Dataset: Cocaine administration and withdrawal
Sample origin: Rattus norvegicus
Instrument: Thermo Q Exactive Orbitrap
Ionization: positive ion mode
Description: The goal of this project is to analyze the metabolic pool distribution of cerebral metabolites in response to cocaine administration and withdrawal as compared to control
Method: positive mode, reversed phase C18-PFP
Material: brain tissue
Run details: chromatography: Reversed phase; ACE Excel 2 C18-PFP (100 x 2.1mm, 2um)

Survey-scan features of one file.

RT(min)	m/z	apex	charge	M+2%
0.51	146.2	1.0e6	-	-
0.55	150.9	3.3e6	-	-
0.55	136.9	2.4e6	-	-
0.55	164.8	1.4e6	-	-
0.55	139.0	7.3e5	1	-
0.55	119.1	7.3e5	1	24
0.55	166.9	6.8e5	-	-
0.55	152.9	6.2e5	1	-
0.55	178.8	4.8e5	-	-
0.55	138.0	4.6e5	-	-
0.55	232.8	4.5e5	-	-
0.55	180.9	2.4e5	-	-
0.55	246.8	1.8e5	-	-
0.55	135.1	1.5e5	-	-
0.55	123.0	5.6e6	1	16
0.55	218.8	9.7e5	-	-
0.55	105.1	9.2e5	1	-
0.55	133.1	4.5e5	1	-
0.55	234.9	2.3e5	1	-
0.56	220.8	3.0e5	1	-
0.56	180.1	1.6e5	-	-
0.56	149.1	1.6e5	-	-
0.57	152.0	5.3e5	-	-
0.57	103.3	5.1e5	-	-
0.57	166.0	3.4e5	-	-
0.57	219.9	2.7e5	-	-
0.57	163.0	1.7e5	-	-
0.57	234.0	2.1e5	-	-
0.57	89.3	1.8e5	-	-
0.58	147.1	3.9e6	1	-
0.62	185.1	1.8e5	-	-
0.62	342.8	1.8e5	-	-
0.62	290.9	1.4e5	-	-
0.63	168.9	6.7e5	-	-
0.63	191.0	4.9e5	-	-
0.63	107.1	4.8e5	-	-
0.63	207.0	3.0e5	-	-
0.63	275.0	2.4e5	-	-
0.63	258.9	2.2e5	-	-
0.63	326.8	1.8e5	-	-
0.63	494.7	1.5e5	1	-
0.63	358.9	1.5e5	-	-
0.63	562.7	1.5e5	-	-
0.63	426.8	1.4e5	-	-
0.63	410.7	1.3e5	-	-
0.63	194.1	3.2e5	-	-
0.63	178.2	1.5e5	-	-
0.64	213.2	4.2e5	-	-
0.64	197.2	2.1e5	-	-
0.64	280.8	1.3e5	-	-
0.65	175.2	6.7e6	1	1
0.65	156.2	1.2e6	1	-
0.65	222.2	2.4e5	-	-
0.65	266.2	2.1e5	1	-
0.65	164.1	1.7e5	1	-
0.65	329.8	1.7e5	-	-
0.65	104.2	2.1e7	1	5
0.65	224.2	1.7e5	-	-
0.66	133.1	4.6e5	-	-
0.66	367.2	3.7e5	-	-
0.66	398.9	2.1e5	1	-
0.66	142.1	1.8e5	-	-
0.66	189.2	1.6e5	-	-
0.66	308.9	1.3e5	-	-
0.66	126.2	1.3e5	-	-
0.66	90.1	2.0e7	1	-
0.66	184.1	5.1e6	1	-
0.66	147.1	1.3e6	-	-
0.66	216.1	6.0e5	1	-
0.66	134.2	3.1e5	-	-
0.66	215.0	3.0e5	-	-
0.66	179.1	2.1e5	-	-
0.67	162.2	5.8e6	1	-
0.67	277.1	4.4e5	-	-
0.67	270.0	2.5e5	-	-
0.67	258.2	5.9e6	1	-
0.67	120.1	2.9e6	-	-
0.67	132.2	3.4e5	-	-
0.67	306.9	2.2e5	1	-
0.67	265.1	1.8e5	-	-
0.67	362.7	1.5e5	-	-
0.68	148.1	1.6e7	1	2
0.68	198.2	1.2e6	1	-
0.68	334.6	7.8e5	1	-
0.68	327.7	4.4e5	-	-
0.68	294.9	1.9e5	1	-
0.68	180.0	1.3e5	-	-
0.69	207.9	4.6e5	1	6
0.69	252.1	2.7e5	-	-
0.69	174.2	1.4e5	-	-
0.69	166.1	1.8e6	1	7
0.69	121.2	7.7e5	1	-
0.69	169.2	5.0e5	-	-
0.69	349.9	1.7e5	1	-
0.70	170.1	4.2e5	-	-
0.70	118.2	4.1e5	1	-
0.70	205.2	2.5e5	-	-
0.70	248.0	2.1e5	1	4
0.70	241.1	1.4e5	1	-
0.70	202.0	1.3e5	-	-
0.71	286.0	1.3e6	1	-
0.71	278.9	1.0e6	1	4
0.71	465.7	1.9e5	1	-
0.71	146.2	4.0e5	-	-
0.72	99.1	5.2e5	-	-
0.72	153.1	3.0e5	1	-
0.72	282.2	1.9e5	-	-
0.72	538.6	1.8e5	1	5
0.72	197.0	1.3e5	-	-
0.73	191.0	1.4e6	1	2
0.73	440.8	9.9e5	1	4
0.73	173.1	4.4e5	-	-
0.73	310.1	3.8e5	1	-
0.73	130.9	3.8e5	-	-
0.73	360.0	2.3e5	-	-
0.73	194.9	1.6e5	-	-
0.73	93.1	1.1e7	1	1
0.73	104.2	1.3e6	1	-
0.73	124.9	1.2e6	1	21
0.73	185.0	1.0e6	1	-
0.73	110.3	8.3e5	-	-
0.73	203.2	5.7e5	1	-
0.73	782.7	5.2e5	1	9
0.73	684.9	3.0e5	1	12
0.73	514.9	2.1e5	1	8
0.73	325.0	1.8e5	1	-
0.73	880.3	1.5e5	-	-
0.73	175.2	1.4e5	-	-
0.73	538.1	1.4e5	-	-
0.73	342.9	1.4e5	-	-
0.74	111.0	1.4e6	1	-
0.74	157.2	1.4e5	-	-
0.75	162.2	3.1e5	-	-
0.75	222.0	1.9e5	-	-
0.75	116.1	2.3e7	1	-
0.75	230.9	6.1e5	1	-
0.75	207.8	3.2e5	1	-
0.75	457.8	1.8e5	-	-
0.76	124.3	2.3e5	-	-
0.78	190.1	1.6e5	-	-
0.80	352.9	2.3e5	1	-
0.80	508.9	6.9e5	1	4
0.80	272.0	6.7e5	1	3
0.80	525.7	1.7e5	1	7
0.80	426.9	1.4e5	-	-
0.82	758.7	3.8e5	1	10
0.82	198.1	1.8e5	-	-
0.82	175.2	1.6e6	-	-
0.82	486.7	3.9e5	1	6
0.82	602.8	2.0e5	1	8
0.83	522.0	7.0e5	1	-
0.83	504.7	5.4e5	1	-
0.84	176.2	3.1e5	1	-
0.84	306.1	1.6e5	1	4
0.85	255.0	2.6e6	1	2
0.88	150.1	1.1e6	1	11
0.89	666.8	1.1e6	1	7
0.89	684.0	6.5e5	1	9
0.89	666.1	1.3e5	-	-
0.90	683.3	1.4e5	-	-
0.91	278.1	7.8e5	1	4
0.91	160.2	4.5e5	1	-
0.93	136.1	2.8e5	-	-
0.93	433.9	1.8e5	1	7
0.93	416.8	1.5e5	1	5
0.95	666.8	8.3e5	1	7
0.95	174.1	7.2e5	1	-
0.95	683.9	4.6e5	1	12
0.96	784.0	7.5e5	1	8
0.97	234.3	3.2e5	-	-
0.98	118.1	3.4e7	1	1
0.98	234.9	1.3e6	1	-
0.98	244.1	3.7e5	1	-
0.98	209.8	3.1e5	1	-
0.98	360.7	1.3e5	1	-
0.98	146.1	8.9e5	1	-
1.00	311.9	1.5e5	1	7
1.03	130.1	8.4e5	1	4
1.03	217.1	1.9e5	1	-
1.04	113.1	4.1e5	-	-
1.04	104.2	2.9e5	-	-
1.05	189.2	2.6e5	1	-
1.05	828.8	1.2e6	1	10
1.05	845.9	6.6e5	1	13
1.05	324.0	1.6e5	1	-
1.07	828.1	1.5e5	-	-
1.08	256.1	1.6e5	1	-
1.09	170.1	9.4e6	1	1
1.09	997.9	2.9e5	1	8
1.09	338.8	1.6e5	1	-
1.10	998.1	4.1e5	1	6
1.11	130.2	2.7e5	-	-
1.11	169.1	1.4e6	-	-
1.11	336.9	5.8e5	1	-
1.11	185.1	1.8e5	-	-
1.12	124.1	9.9e5	-	-
1.12	504.4	3.6e5	1	3
1.12	672.4	3.0e5	1	9
1.13	153.1	2.3e7	1	4
1.13	304.8	2.5e5	1	6
1.13	488.4	2.3e5	1	6
1.14	102.2	2.4e5	-	-
1.14	301.7	1.5e5	1	-
1.14	150.1	7.4e6	1	-
1.15	990.8	3.4e5	1	21
1.15	280.1	4.5e6	1	7
1.15	149.0	1.1e6	-	-
1.15	123.1	4.7e5	-	-
1.16	137.1	1.6e6	1	-
1.16	230.2	2.3e5	1	-
1.17	114.2	7.2e5	1	-
1.17	166.0	6.4e5	1	-
1.18	139.0	1.9e5	-	-
1.23	657.8	2.2e5	1	5
1.23	666.6	1.9e5	1	6
1.23	658.6	1.4e5	1	-
1.24	316.2	3.3e5	1	15
1.24	748.0	2.7e5	1	6
1.25	739.2	5.7e5	-	-
1.25	747.6	2.5e5	-	-
1.26	819.9	5.6e5	1	-
1.26	828.8	5.2e5	-	-
1.26	820.3	7.1e5	1	-
1.26	901.5	5.4e5	1	-
1.26	910.3	2.4e5	-	-
1.26	909.4	1.6e5	-	-
1.26	837.2	1.3e5	-	-
1.27	900.9	3.1e5	-	-
1.27	202.2	3.0e5	1	11
1.27	990.6	1.3e5	-	-
1.28	153.1	1.2e6	1	-
1.28	259.1	6.0e5	1	-
1.29	124.1	6.3e5	-	-
1.29	312.1	4.1e5	1	8
1.29	107.1	3.9e5	1	-
1.29	139.0	3.7e5	1	-
1.29	221.1	1.5e5	1	-
1.29	391.0	1.4e5	1	8
1.30	225.1	8.0e5	1	7
1.30	332.1	1.6e5	1	-
1.30	130.1	7.4e5	1	-
1.30	348.1	3.8e5	1	3
1.30	147.0	2.5e5	-	-
1.30	161.9	1.7e5	-	-
1.32	233.1	4.9e5	1	4
1.33	374.1	2.6e5	-	-
1.33	673.6	1.4e5	-	-
1.33	673.0	1.3e5	-	-
1.34	186.1	6.6e6	1	1
1.34	429.8	1.1e6	1	3
1.34	488.7	6.1e5	1	5
1.34	429.1	3.1e5	-	-
1.34	185.3	3.5e5	-	-
1.34	374.9	3.0e5	1	-
1.34	190.1	2.7e5	1	-
1.35	245.1	1.6e6	1	2
1.36	118.2	4.2e5	-	-
1.37	196.1	7.0e5	1	-
1.38	241.2	2.1e5	1	-
1.38	174.2	1.9e5	-	-
1.39	150.9	3.1e5	-	-
1.39	238.1	1.1e6	1	-
1.39	119.1	1.0e6	1	-
1.39	136.0	5.6e5	1	-
1.39	245.2	2.2e5	-	-
1.40	181.1	1.8e5	-	-
1.41	386.0	3.4e5	1	9
1.41	145.2	1.6e5	-	-
1.41	164.2	1.6e5	1	-
1.44	152.1	2.0e5	-	-
1.44	135.1	1.8e5	-	-
1.44	268.1	2.8e5	1	-
1.44	312.7	2.2e5	-	-
1.46	132.1	3.8e7	1	1
1.46	262.9	1.5e6	1	2
1.46	262.1	5.5e5	-	-
1.46	538.0	4.0e5	1	5
1.46	252.2	3.7e5	1	-
1.46	86.3	1.9e5	1	-
1.50	284.0	1.5e6	1	2
1.50	551.8	7.8e5	1	-
1.50	268.9	2.7e6	1	2
1.50	536.8	2.2e6	1	5
1.51	402.8	1.4e6	1	-
1.51	399.1	2.3e5	-	-
1.51	89.2	1.3e5	-	-
1.52	135.1	2.6e7	1	1
1.52	265.8	1.3e6	1	-
1.52	399.7	8.5e5	1	27
1.52	132.2	3.3e7	1	-
1.53	262.9	1.1e6	1	20
1.53	262.2	3.4e5	-	-
1.56	159.1	4.3e5	1	-
1.58	126.1	3.7e5	1	-
1.59	212.0	1.9e5	1	-
1.60	294.1	4.0e6	1	3
1.60	194.1	1.6e5	-	-
1.61	180.2	7.3e5	1	-
1.63	371.1	6.7e5	1	4
1.63	288.1	2.8e5	1	-
1.63	96.0	1.9e5	-	-
1.64	285.0	3.4e5	1	-
1.66	183.1	2.4e5	-	-
1.68	198.1	3.1e5	-	-
1.69	285.0	2.7e5	1	5
1.73	133.1	1.8e5	-	-
1.73	243.3	1.5e5	-	-
1.74	209.1	6.1e6	1	1
1.74	298.0	2.4e5	1	-
1.74	416.8	1.3e5	1	-
1.75	96.1	2.3e5	-	-
1.77	282.9	1.6e5	1	-
1.77	249.1	1.5e5	-	-
1.79	250.1	1.3e5	-	-
1.80	290.1	1.3e5	1	-
1.84	95.7	1.7e5	-	-
1.85	413.9	1.8e5	1	-
1.85	239.1	1.3e5	1	-
1.85	360.1	2.8e5	1	6
1.86	174.2	2.6e7	1	1
1.86	347.0	7.2e5	1	3
1.87	247.2	2.5e5	1	-
1.87	172.3	1.4e5	-	-
1.87	346.0	1.3e5	-	-
1.87	173.3	6.0e5	-	-
1.87	338.9	3.2e5	1	-
1.89	166.1	3.3e7	1	1
1.89	330.8	1.3e6	1	4
1.89	330.2	1.8e5	-	-
1.89	120.2	1.4e5	1	-
1.89	198.1	3.1e6	1	2
1.89	362.7	2.4e5	1	-
1.93	328.1	2.1e6	1	3
1.93	360.2	3.3e5	-	-
1.94	428.6	1.6e5	1	11
1.95	551.0	1.3e5	1	-
1.96	519.9	7.3e5	1	7
1.98	269.1	4.4e5	1	7
1.98	196.1	3.1e5	1	-
2.00	133.1	2.2e5	-	-
2.00	150.1	1.9e5	-	-
2.01	594.1	1.4e5	1	12
2.03	220.1	4.7e6	1	2
2.03	460.9	1.6e5	1	25
2.04	384.1	1.0e6	1	6
2.04	630.6	1.5e5	1	-
2.05	473.4	2.3e5	-	-
2.05	374.1	1.5e5	-	-
2.06	358.0	2.4e6	1	3
2.06	374.9	1.1e6	1	5
2.06	714.9	7.9e5	1	10
2.06	316.3	1.9e5	1	-
2.06	342.0	1.6e5	1	8
2.08	189.1	1.7e5	1	-
2.08	212.1	1.3e5	-	-
2.09	418.0	1.4e5	-	-
2.12	625.3	2.0e5	1	-
2.13	469.4	3.8e5	-	-
2.13	625.6	2.4e5	1	-
2.13	403.2	1.7e5	1	-
2.14	357.9	2.5e5	1	-
2.15	162.1	2.7e5	-	-
2.16	316.1	2.5e5	1	-
2.18	227.2	2.1e5	-	-
2.20	367.1	8.4e5	1	4
2.21	210.2	1.6e7	1	2
2.21	419.0	8.0e5	1	8
2.21	418.1	1.9e5	-	-
2.22	209.2	1.8e6	-	-
2.22	196.1	4.9e5	1	-
2.22	404.9	1.8e5	1	8
2.22	414.0	4.7e5	-	-
2.22	413.4	2.3e5	-	-
2.22	399.9	1.8e5	1	10
2.24	205.1	3.3e7	1	1
2.24	408.9	2.2e6	1	4
2.24	188.2	2.1e5	1	-
2.24	288.3	1.4e5	1	-
2.25	256.0	2.8e5	1	-
2.28	464.9	3.2e5	-	-
2.29	465.0	2.6e5	-	-
2.30	316.2	1.6e5	1	-
2.31	459.6	1.5e5	1	-
2.34	95.6	1.6e5	-	-
2.36	130.2	4.2e6	1	-
2.37	226.0	1.8e5	-	-
2.40	146.2	1.9e5	-	-
2.41	96.0	2.8e5	-	-
2.45	626.1	1.7e5	1	-
2.45	813.1	1.3e5	-	-
2.47	114.2	4.1e5	1	-
2.47	300.1	3.7e5	1	-
2.47	596.3	2.9e5	-	-
2.47	596.0	2.2e5	-	-
2.48	261.2	1.6e5	-	-
2.49	440.2	1.6e5	1	-
2.50	227.2	3.8e5	-	-
2.52	469.6	4.3e5	-	-
2.52	703.7	1.7e5	1	-
2.54	197.1	9.3e5	-	-
